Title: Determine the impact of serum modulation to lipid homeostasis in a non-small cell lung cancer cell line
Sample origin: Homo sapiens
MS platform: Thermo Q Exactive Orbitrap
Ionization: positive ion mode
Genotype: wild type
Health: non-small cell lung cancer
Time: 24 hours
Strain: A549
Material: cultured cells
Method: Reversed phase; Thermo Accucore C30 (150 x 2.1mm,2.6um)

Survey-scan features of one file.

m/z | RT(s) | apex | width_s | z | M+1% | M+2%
268.263 | 221 | 2.4e5 | 40 | - | - | -
399.250 | 222 | 1.3e5 | 52 | - | - | -
371.326 | 224 | 3.9e5 | 40 | - | - | -
329.316 | 224 | 1.2e5 | 43 | 1 | 21 | -
264.253 | 251 | 1.2e5 | 43 | - | - | -
247.227 | 256 | 1.5e5 | 42 | 1 | 19 | -
307.333 | 267 | 2.2e5 | 42 | - | - | -
505.303 | 268 | 1.3e5 | 41 | 1 | 24 | -
289.323 | 271 | 3.4e5 | 41 | - | - | -
502.293 | 273 | 1.9e5 | 44 | 1 | 30 | -
360.232 | 281 | 1.4e5 | 44 | - | - | -
488.359 | 284 | 3.0e5 | 47 | - | - | -
316.177 | 284 | 3.5e5 | 41 | - | - | -
332.201 | 288 | 1.9e5 | 41 | - | - | -
353.130 | 288 | 1.3e5 | 46 | - | - | -
445.308 | 294 | 1.6e5 | 41 | - | - | -
309.349 | 303 | 2.4e5 | 41 | 1 | 18 | -
497.343 | 357 | 3.2e5 | 45 | - | - | -
502.316 | 359 | 2.1e5 | 51 | - | - | -
513.397 | 361 | 1.1e5 | 47 | - | - | -
511.390 | 361 | 1.4e5 | 47 | - | - | -
499.350 | 364 | 1.8e5 | 48 | 1 | 24 | 14
509.383 | 364 | 1.3e5 | 52 | - | - | -
485.289 | 365 | 1.6e5 | 51 | 1 | 35 | -
523.358 | 369 | 1.5e5 | 64 | - | - | -
360.362 | 376 | 6.7e5 | 58 | - | - | -
522.355 | 377 | 5.5e5 | 64 | - | - | -
525.365 | 377 | 2.1e5 | 64 | - | - | -
361.365 | 383 | 1.8e5 | 51 | 1 | 12 | -
380.336 | 390 | 1.3e5 | 46 | - | - | -
550.350 | 395 | 1.6e5 | 46 | - | - | -
336.310 | 400 | 2.4e5 | 61 | 1 | 18 | -
319.284 | 400 | 1.8e5 | 55 | - | - | -
275.258 | 404 | 2.4e5 | 49 | - | - | -
292.284 | 405 | 2.4e5 | 44 | 1 | 17 | -
504.334 | 422 | 1.2e5 | 46 | - | - | -
330.246 | 466 | 1.2e5 | 39 | 1 | 22 | -
358.367 | 467 | 1.9e5 | 47 | - | - | -
473.339 | 481 | 4.5e5 | 37 | - | - | -
430.388 | 537 | 2.3e5 | 42 | - | - | -
270.315 | 544 | 4.7e5 | 37 | - | - | -
353.341 | 544 | 1.6e5 | 38 | - | - | -
525.374 | 576 | 6.9e5 | 32 | 1 | 17 | 15
311.294 | 611 | 1.1e5 | 44 | - | - | -
320.315 | 630 | 1.2e5 | 26 | - | - | -
532.365 | 638 | 1.1e5 | 24 | 1 | 25 | -
628.194 | 642 | 2.3e5 | 37 | 1 | 46 | -
473.281 | 662 | 1.1e5 | 25 | 1 | 30 | -
508.376 | 663 | 1.2e5 | 29 | - | - | -
544.421 | 686 | 5.5e5 | 24 | 1 | 18 | -
284.294 | 705 | 7.2e5 | 20 | 1 | 19 | -
501.371 | 707 | 4.2e5 | 20 | 1 | 29 | -
298.310 | 707 | 1.2e5 | 20 | - | - | -
540.326 | 713 | 1.2e5 | 20 | - | - | -
523.299 | 714 | 3.5e5 | 20 | 1 | 43 | 11
297.278 | 726 | 1.7e5 | 19 | - | - | -
379.281 | 726 | 1.1e5 | 17 | - | - | -
395.388 | 738 | 3.4e5 | 16 | 1 | 26 | -
412.415 | 740 | 1.6e5 | 16 | 1 | 27 | -
295.299 | 747 | 1.7e5 | 14 | 1 | 22 | -
284.294 | 751 | 1.2e5 | 19 | - | - | -
630.191 | 752 | 2.3e5 | 133 | - | - | -
379.318 | 752 | 1.2e5 | 15 | 1 | 24 | -
629.194 | 754 | 3.8e5 | 141 | - | - | -
248.058 | 756 | 1.2e5 | 369 | - | - | -
628.194 | 757 | 8.6e5 | 140 | - | - | -
393.297 | 758 | 1.3e5 | 67 | - | - | -
554.176 | 767 | 5.1e5 | 519 | - | - | -
547.360 | 772 | 1.4e5 | 17 | - | - | -
455.295 | 773 | 1.5e5 | 13 | - | - | -
482.456 | 774 | 1.4e5 | 16 | 1 | 35 | -
819.516 | 775 | 9.8e5 | 10 | 1 | 52 | -
826.618 | 775 | 2.3e5 | 10 | 1 | 47 | 13
465.429 | 775 | 1.7e5 | 12 | 1 | 33 | -
1193.818 | 775 | 1.2e5 | 8 | 1 | 81 | 34
435.321 | 775 | 1.1e5 | 14 | - | - | -
422.325 | 775 | 1.6e5 | 16 | - | - | -
372.100 | 775 | 1.5e5 | 363 | - | - | -
209.080 | 776 | 1.1e6 | 15 | 1 | 11 | -
454.292 | 776 | 5.8e5 | 15 | - | - | -
373.097 | 777 | 1.1e5 | 345 | - | - | -
445.119 | 777 | 1.9e5 | 303 | - | - | -
279.158 | 778 | 3.9e5 | 21 | - | - | -
555.176 | 778 | 2.0e5 | 447 | - | - | -
298.310 | 785 | 2.7e5 | 18 | 1 | 20 | -
388.342 | 788 | 3.0e5 | 83 | 1 | 20 | -
341.304 | 788 | 1.3e5 | 50 | - | - | -
556.172 | 788 | 1.2e5 | 454 | - | - | -
371.315 | 788 | 5.0e5 | 275 | - | - | -
393.297 | 790 | 3.3e5 | 22 | 1 | 22 | -
311.294 | 790 | 3.3e5 | 14 | 1 | 23 | -
372.318 | 790 | 1.1e5 | 170 | - | - | -
369.351 | 795 | 1.2e5 | 12 | 1 | 30 | -
312.326 | 797 | 2.9e5 | 13 | 1 | 20 | -
538.145 | 808 | 1.9e5 | 107 | - | - | -
401.341 | 813 | 1.6e5 | 12 | 1 | 27 | -
313.321 | 817 | 2.4e5 | 12 | 1 | 21 | -
705.211 | 818 | 1.6e5 | 41 | - | - | -
312.326 | 819 | 1.6e5 | 13 | 1 | 18 | 31
704.211 | 822 | 4.1e5 | 51 | - | - | -
703.213 | 825 | 5.9e5 | 51 | - | - | -
540.498 | 827 | 1.1e5 | 30 | - | - | -
549.416 | 828 | 1.2e5 | 22 | 2 | 57 | -
702.213 | 831 | 1.1e6 | 54 | - | - | -
441.333 | 840 | 1.8e5 | 10 | - | - | -
336.326 | 841 | 1.3e5 | 129 | - | - | -
749.543 | 844 | 2.3e5 | 11 | - | - | -
494.360 | 849 | 1.7e5 | 11 | 1 | 24 | -
407.349 | 849 | 1.2e5 | 10 | - | - | -
435.419 | 856 | 1.1e5 | 11 | - | - | -
596.222 | 858 | 1.8e5 | 56 | - | - | -
298.310 | 859 | 1.0e6 | 9 | 1 | 19 | -
357.383 | 861 | 2.5e5 | 9 | 1 | 21 | -
334.307 | 862 | 3.4e5 | 9 | 1 | 18 | -
623.644 | 862 | 1.5e5 | 6 | 1 | 43 | -
510.487 | 862 | 1.4e5 | 9 | 1 | 32 | -
749.543 | 862 | 5.0e5 | 10 | 1 | 40 | 9
454.461 | 863 | 3.5e5 | 9 | 1 | 30 | -
459.416 | 864 | 1.1e5 | 8 | - | - | -
437.435 | 865 | 4.9e5 | 9 | 1 | 31 | -
342.336 | 865 | 1.2e5 | 89 | 1 | 22 | -
652.490 | 869 | 2.3e5 | 11 | 1 | 46 | -
752.521 | 876 | 1.8e5 | 10 | 1 | 42 | -
484.472 | 878 | 2.0e5 | 9 | 1 | 30 | -
489.427 | 878 | 1.8e5 | 9 | 1 | 33 | -
552.196 | 879 | 1.3e5 | 45 | - | - | -
524.503 | 882 | 2.0e5 | 11 | - | - | -
507.477 | 882 | 1.5e5 | 12 | 1 | 39 | -
678.506 | 886 | 6.6e5 | 25 | 1 | 37 | -
623.385 | 886 | 3.2e5 | 7 | 1 | 41 | 11
613.163 | 886 | 2.5e5 | 47 | 1 | 55 | -
640.412 | 886 | 2.0e5 | 7 | 1 | 40 | -
322.077 | 887 | 1.6e5 | 379 | - | - | -
612.163 | 888 | 5.1e5 | 42 | - | - | -
798.278 | 889 | 3.5e5 | 8 | 1 | 29 | -
776.296 | 890 | 6.5e5 | 8 | 1 | 30 | 7
758.285 | 890 | 5.3e5 | 7 | 1 | 30 | -
793.322 | 891 | 2.0e5 | 7 | 1 | 33 | -
791.307 | 892 | 3.5e5 | 8 | 1 | 28 | -
796.262 | 892 | 3.4e5 | 9 | 1 | 34 | -
819.338 | 892 | 1.2e5 | 8 | 1 | 38 | -
329.156 | 894 | 1.6e5 | 260 | - | - | -
369.336 | 895 | 1.2e5 | 8 | - | - | -
728.522 | 895 | 7.5e5 | 11 | - | - | -
779.229 | 895 | 2.7e5 | 24 | 1 | 41 | -
729.525 | 898 | 2.9e5 | 11 | 1 | 56 | 47
589.225 | 901 | 6.6e5 | 2 | 1 | 23 | -
645.272 | 901 | 1.3e5 | 5 | - | - | -
441.297 | 901 | 3.0e5 | 87 | - | - | -
419.315 | 902 | 6.0e5 | 65 | - | - | -
383.399 | 902 | 2.9e5 | 52 | 1 | 27 | -
488.394 | 903 | 1.2e5 | 29 | - | - | -
889.498 | 904 | 3.4e5 | 11 | 1 | 56 | 24
895.519 | 904 | 1.9e5 | 10 | - | - | -
420.318 | 904 | 1.5e5 | 63 | - | - | -
867.516 | 904 | 1.1e5 | 9 | 1 | 58 | -
890.563 | 904 | 1.1e6 | 7 | 1 | 45 | 15
385.273 | 904 | 3.7e5 | 10 | 1 | 27 | -
388.283 | 904 | 1.9e5 | 8 | 1 | 22 | -
675.675 | 905 | 3.0e5 | 36 | 1 | 49 | -
673.527 | 905 | 1.9e5 | 9 | 1 | 40 | -
911.480 | 905 | 1.7e5 | 11 | 1 | 67 | -
355.368 | 905 | 5.7e5 | 47 | 1 | 22 | -
705.525 | 906 | 1.2e5 | 15 | - | - | -
647.422 | 908 | 3.0e5 | 7 | 1 | 45 | 12
704.521 | 908 | 3.5e5 | 14 | - | - | -
433.331 | 909 | 1.8e5 | 40 | - | - | -
321.314 | 914 | 3.0e5 | 49 | 1 | 24 | -
682.458 | 915 | 1.9e5 | 6 | 1 | 43 | -
697.657 | 916 | 1.2e5 | 38 | - | - | -
666.506 | 917 | 1.2e5 | 12 | - | - | -
665.432 | 917 | 1.1e5 | 7 | 1 | 39 | -
376.297 | 917 | 1.4e5 | 58 | - | - | -
791.306 | 920 | 1.8e5 | 6 | 1 | 38 | -
582.544 | 921 | 1.6e5 | 24 | 1 | 41 | -
886.558 | 924 | 1.6e5 | 9 | 1 | 67 | 29
692.521 | 928 | 1.7e5 | 19 | 1 | 45 | -
791.306 | 930 | 2.1e5 | 6 | 1 | 30 | -
774.280 | 931 | 2.7e5 | 6 | - | - | -
796.262 | 931 | 1.2e5 | 6 | - | - | -
670.241 | 932 | 2.1e5 | 22 | - | - | -
671.241 | 934 | 1.3e5 | 19 | - | - | -
661.526 | 934 | 1.1e5 | 9 | - | - | -
666.427 | 937 | 2.8e5 | 6 | 1 | 42 | -
649.400 | 937 | 2.5e5 | 7 | 1 | 42 | -
779.589 | 939 | 2.2e5 | 8 | - | - | -
791.629 | 939 | 1.4e5 | 9 | 1 | 69 | 96
789.623 | 939 | 1.2e5 | 9 | 1 | 73 | -
776.579 | 940 | 1.1e5 | 10 | - | - | -
696.474 | 941 | 9.8e5 | 11 | 1 | 41 | 11
463.377 | 941 | 1.2e5 | 8 | - | - | -
780.592 | 941 | 1.1e5 | 7 | - | - | -
791.306 | 943 | 3.0e5 | 6 | - | - | -
853.249 | 944 | 4.7e5 | 13 | 1 | 40 | -
774.279 | 944 | 1.6e5 | 7 | - | - | -
686.182 | 944 | 6.4e5 | 24 | 1 | 52 | -
447.346 | 944 | 3.6e5 | 28 | - | - | -
469.328 | 945 | 1.7e5 | 28 | - | - | -
876.289 | 945 | 1.5e5 | 8 | 1 | 33 | -
793.322 | 945 | 1.3e5 | 6 | 1 | 33 | -
758.285 | 945 | 1.2e5 | 5 | 1 | 39 | -
886.558 | 946 | 2.0e5 | 9 | 1 | 57 | 25
724.505 | 947 | 1.6e5 | 12 | - | - | -
701.429 | 948 | 2.6e5 | 12 | 1 | 47 | -
719.567 | 948 | 1.1e5 | 11 | 1 | 42 | -
874.274 | 948 | 2.2e5 | 9 | 1 | 37 | -
626.215 | 949 | 1.8e5 | 24 | - | - | -
649.401 | 950 | 4.0e5 | 6 | 1 | 44 | 11
477.466 | 951 | 1.2e5 | 9 | 1 | 37 | -
325.125 | 954 | 1.0e6 | 241 | - | - | -
501.463 | 957 | 1.2e5 | 8 | - | - | -
496.508 | 957 | 5.5e5 | 6 | 1 | 25 | -
636.496 | 957 | 1.5e5 | 12 | 1 | 38 | -
479.482 | 958 | 4.7e5 | 7 | 1 | 33 | -
695.572 | 958 | 4.4e5 | 11 | 1 | 58 | 57
823.297 | 958 | 1.9e5 | 14 | 1 | 39 | -
692.562 | 958 | 7.2e5 | 10 | 1 | 70 | 76
688.548 | 958 | 3.8e5 | 11 | 1 | 69 | -
702.503 | 958 | 3.6e5 | 11 | 1 | 39 | -
686.541 | 958 | 2.5e5 | 11 | 1 | 66 | -
774.280 | 958 | 2.2e5 | 5 | 1 | 25 | -
683.532 | 959 | 6.8e5 | 11 | 1 | 49 | 20
690.555 | 959 | 6.0e5 | 10 | 1 | 68 | -
791.307 | 959 | 5.0e5 | 5 | 1 | 30 | -
717.554 | 960 | 2.1e5 | 11 | 1 | 46 | -
647.421 | 961 | 4.2e5 | 6 | 1 | 41 | 12
612.555 | 961 | 1.2e5 | 12 | 1 | 40 | -
793.322 | 961 | 1.1e5 | 5 | - | - | -
758.285 | 962 | 1.2e5 | 6 | - | - | -
566.552 | 964 | 2.1e5 | 10 | - | - | -
566.455 | 964 | 1.4e5 | 12 | 1 | 32 | -
549.524 | 964 | 1.3e5 | 12 | 1 | 42 | -
526.519 | 965 | 3.1e5 | 8 | 1 | 37 | -
283.069 | 966 | 2.4e5 | 233 | - | - | -
531.474 | 966 | 2.1e5 | 8 | 1 | 36 | -
509.492 | 966 | 1.3e5 | 8 | 1 | 36 | -
716.571 | 967 | 1.6e5 | 11 | 1 | 52 | -
728.520 | 967 | 3.5e5 | 21 | 1 | 41 | -
718.577 | 967 | 2.1e5 | 12 | 1 | 51 | 101
662.511 | 967 | 1.8e5 | 19 | 1 | 43 | -
705.515 | 969 | 1.1e5 | 26 | - | - | -
712.526 | 970 | 1.5e5 | 20 | - | - | -
469.365 | 971 | 1.1e6 | 6 | 1 | 30 | 4
397.146 | 971 | 3.5e5 | 214 | - | - | -
596.560 | 972 | 1.2e5 | 11 | 1 | 43 | -
781.547 | 974 | 3.0e5 | 17 | - | - | -
340.356 | 974 | 2.7e5 | 8 | 1 | 26 | -
843.513 | 974 | 2.2e5 | 9 | 1 | 51 | -
791.579 | 974 | 1.8e5 | 12 | 1 | 56 | -
844.578 | 975 | 4.5e5 | 8 | 1 | 51 | 29
789.574 | 975 | 2.0e5 | 15 | - | - | -
865.496 | 975 | 1.1e5 | 9 | - | - | -
838.558 | 975 | 9.3e5 | 8 | 1 | 49 | 22
685.576 | 975 | 8.1e5 | 8 | 1 | 36 | 87
774.280 | 975 | 7.3e5 | 5 | 1 | 27 | -
689.589 | 975 | 4.7e5 | 8 | - | - | -
796.262 | 975 | 3.3e5 | 5 | 1 | 27 | -
793.587 | 975 | 2.0e5 | 13 | - | - | -
782.550 | 975 | 1.4e5 | 16 | - | - | -
339.289 | 975 | 1.1e5 | 10 | - | - | -
697.524 | 976 | 6.4e5 | 8 | 1 | 37 | 9
681.562 | 976 | 3.4e5 | 8 | 1 | 47 | -
758.284 | 976 | 2.7e5 | 5 | 1 | 28 | -
679.556 | 976 | 2.1e5 | 8 | 1 | 43 | -
798.278 | 976 | 2.0e5 | 6 | 1 | 40 | -
691.596 | 976 | 1.7e5 | 8 | - | - | -
385.273 | 976 | 1.6e5 | 8 | - | - | -
683.569 | 976 | 5.9e5 | 8 | 1 | 42 | -
776.296 | 976 | 4.6e5 | 6 | 1 | 29 | -
741.565 | 976 | 1.1e5 | 13 | 1 | 68 | 88
690.592 | 977 | 1.3e5 | 8 | - | - | -
778.536 | 978 | 1.9e5 | 15 | 1 | 44 | -
731.531 | 979 | 2.7e5 | 20 | - | - | -
1378.779 | 980 | 2.2e5 | 6 | 1 | 77 | 32
711.524 | 980 | 1.2e5 | 10 | - | - | -
684.526 | 981 | 8.3e5 | 10 | - | - | -
1373.824 | 981 | 5.5e5 | 6 | 1 | 74 | 32
700.487 | 981 | 1.7e5 | 12 | 1 | 43 | -
713.530 | 981 | 1.6e5 | 9 | 1 | 56 | 71
1356.797 | 981 | 1.2e5 | 6 | 1 | 90 | 40
685.529 | 982 | 7.7e5 | 10 | - | - | -
707.602 | 982 | 3.5e5 | 10 | 1 | 15 | -
738.484 | 983 | 1.3e5 | 6 | 1 | 54 | -
521.381 | 983 | 1.2e5 | 23 | - | - | -
806.557 | 984 | 1.2e5 | 16 | - | - | -
817.596 | 985 | 3.1e5 | 16 | 1 | 58 | -
823.616 | 985 | 1.4e5 | 12 | - | - | -
813.582 | 985 | 1.3e5 | 10 | - | - | -
819.603 | 985 | 3.4e5 | 17 | 1 | 54 | 78
516.425 | 985 | 2.9e5 | 24 | 1 | 34 | -
744.259 | 985 | 2.8e5 | 14 | - | - | -
816.592 | 985 | 1.8e5 | 10 | - | - | -
707.578 | 987 | 4.8e5 | 9 | 1 | 64 | -
717.610 | 987 | 4.0e5 | 8 | 1 | 28 | -
805.556 | 987 | 2.6e5 | 16 | - | - | -
815.589 | 987 | 2.0e5 | 13 | - | - | -
745.260 | 987 | 1.5e5 | 14 | - | - | -
731.566 | 987 | 1.1e5 | 9 | - | - | -
723.540 | 988 | 1.1e6 | 8 | 1 | 37 | 11
807.562 | 988 | 9.8e5 | 15 | 1 | 45 | -
709.585 | 988 | 9.0e5 | 9 | 1 | 44 | -
705.572 | 988 | 2.7e5 | 9 | - | - | -
735.580 | 988 | 1.6e5 | 7 | - | - | -
733.574 | 988 | 1.3e5 | 7 | - | - | -
732.596 | 988 | 8.6e5 | 8 | 1 | 36 | 10
804.552 | 989 | 4.8e5 | 14 | - | - | -
737.540 | 989 | 2.2e5 | 18 | - | - | -
857.578 | 989 | 2.2e5 | 9 | 1 | 53 | -
709.609 | 989 | 2.0e5 | 8 | - | - | -
743.559 | 989 | 1.7e5 | 7 | - | - | -
736.536 | 989 | 1.6e5 | 19 | - | - | -
735.533 | 989 | 1.5e5 | 9 | - | - | -
751.586 | 989 | 1.5e5 | 10 | - | - | -
749.580 | 989 | 1.4e5 | 16 | - | - | -
747.573 | 989 | 1.2e5 | 8 | 1 | 70 | -
734.529 | 989 | 1.2e5 | 7 | - | - | -
739.546 | 989 | 2.6e5 | 17 | 1 | 56 | 87
854.568 | 989 | 1.8e5 | 8 | 1 | 52 | -
706.575 | 989 | 1.6e5 | 14 | - | - | -
429.088 | 989 | 1.2e5 | 311 | - | - | -
745.566 | 989 | 1.2e5 | 8 | - | - | -
744.561 | 990 | 1.5e5 | 14 | - | - | -
261.087 | 992 | 2.8e5 | 184 | - | - | -
695.541 | 993 | 3.4e5 | 10 | 1 | 30 | -
634.479 | 993 | 1.9e5 | 12 | - | - | -
642.628 | 993 | 1.3e5 | 12 | - | - | -
767.582 | 994 | 2.6e5 | 9 | 1 | 53 | -
694.537 | 994 | 8.9e5 | 10 | - | - | -
553.389 | 994 | 6.3e5 | 15 | 1 | 31 | -
729.542 | 994 | 6.1e5 | 6 | - | - | -
761.200 | 994 | 4.0e5 | 20 | - | - | -
734.498 | 994 | 1.7e5 | 6 | - | - | -
624.591 | 994 | 1.6e5 | 10 | 1 | 40 | -
763.568 | 994 | 1.5e5 | 9 | - | - | -
754.537 | 995 | 5.9e5 | 9 | 1 | 27 | 12
757.547 | 995 | 5.4e5 | 11 | 1 | 44 | 26
540.503 | 995 | 3.5e5 | 7 | 1 | 46 | -
650.511 | 995 | 2.4e5 | 10 | 1 | 36 | -
764.571 | 995 | 1.6e5 | 8 | - | - | -
437.434 | 995 | 1.1e5 | 7 | - | - | -
765.575 | 996 | 2.2e5 | 9 | 1 | 68 | -
769.589 | 996 | 2.8e5 | 9 | 1 | 29 | 47
760.199 | 997 | 6.8e5 | 19 | - | - | -
762.197 | 997 | 3.4e5 | 17 | - | - | -
738.543 | 997 | 1.9e5 | 18 | - | - | -
779.609 | 997 | 1.2e5 | 20 | - | - | -
716.521 | 997 | 1.2e5 | 29 | - | - | -
763.647 | 997 | 3.5e5 | 20 | 1 | 17 | -
708.552 | 997 | 2.2e5 | 15 | 1 | 34 | -
777.602 | 998 | 1.2e5 | 18 | - | - | -
763.197 | 998 | 1.7e5 | 13 | 1 | 40 | -
367.375 | 999 | 1.7e5 | 24 | - | - | -
732.615 | 1000 | 5.7e5 | 21 | - | - | -
676.526 | 1000 | 3.0e5 | 11 | 1 | 39 | -
726.503 | 1000 | 2.8e5 | 20 | 1 | 48 | -
564.429 | 1000 | 2.0e5 | 14 | 1 | 31 | -
706.528 | 1001 | 8.1e5 | 19 | - | - | -
720.553 | 1001 | 4.5e5 | 10 | 1 | 32 | -
700.233 | 1001 | 2.4e5 | 13 | 1 | 55 | -
833.578 | 1001 | 2.0e5 | 20 | - | - | -
366.372 | 1002 | 7.0e5 | 28 | - | - | -
1375.839 | 1002 | 1.7e5 | 6 | 1 | 85 | 41
569.382 | 1002 | 1.4e5 | 13 | - | - | -
340.356 | 1003 | 3.8e5 | 29 | - | - | -
830.568 | 1003 | 2.2e5 | 12 | 1 | 44 | 34
608.464 | 1003 | 1.6e5 | 9 | - | - | -
798.277 | 1004 | 3.6e5 | 5 | 1 | 30 | -
758.284 | 1004 | 2.1e5 | 5 | 1 | 30 | -
687.592 | 1004 | 1.1e5 | 9 | - | - | -
776.295 | 1004 | 5.1e5 | 6 | 1 | 30 | -
793.322 | 1004 | 1.7e5 | 6 | 1 | 45 | -
755.527 | 1005 | 3.0e5 | 23 | 1 | 47 | -
891.299 | 1005 | 1.5e5 | 5 | - | - | -
854.645 | 1005 | 1.3e5 | 7 | - | - | -
877.634 | 1005 | 6.9e5 | 6 | 1 | 50 | 14
791.306 | 1005 | 4.2e5 | 6 | 1 | 35 | -
796.261 | 1005 | 2.7e5 | 6 | 1 | 32 | -
837.640 | 1005 | 1.2e5 | 7 | 1 | 68 | -
774.279 | 1006 | 5.5e5 | 5 | 1 | 27 | -
513.536 | 1006 | 1.5e5 | 7 | - | - | -
769.575 | 1006 | 1.4e5 | 16 | 1 | 49 | 59
923.289 | 1006 | 1.4e5 | 13 | - | - | -
763.554 | 1007 | 1.2e5 | 17 | - | - | -
765.561 | 1007 | 2.1e5 | 17 | 1 | 78 | -
737.560 | 1008 | 9.3e5 | 21 | - | - | -
762.643 | 1008 | 2.0e5 | 23 | - | - | -
688.490 | 1008 | 1.6e5 | 6 | 1 | 44 | -
752.519 | 1008 | 3.2e5 | 22 | 1 | 42 | -
767.567 | 1009 | 2.1e5 | 19 | - | - | -
859.594 | 1009 | 1.2e5 | 13 | - | - | -
663.416 | 1011 | 4.8e5 | 6 | 1 | 41 | -
856.584 | 1011 | 1.6e5 | 9 | - | - | -
696.582 | 1011 | 1.2e5 | 6 | - | - | -
697.585 | 1011 | 3.5e5 | 8 | - | - | -
703.605 | 1012 | 4.1e5 | 8 | 1 | 28 | 35
879.569 | 1012 | 1.1e5 | 5 | - | - | -
699.592 | 1012 | 5.3e5 | 9 | 1 | 46 | 103
695.578 | 1013 | 2.2e5 | 8 | - | - | -
698.588 | 1013 | 1.8e5 | 9 | - | - | -
787.656 | 1013 | 1.5e5 | 20 | - | - | -
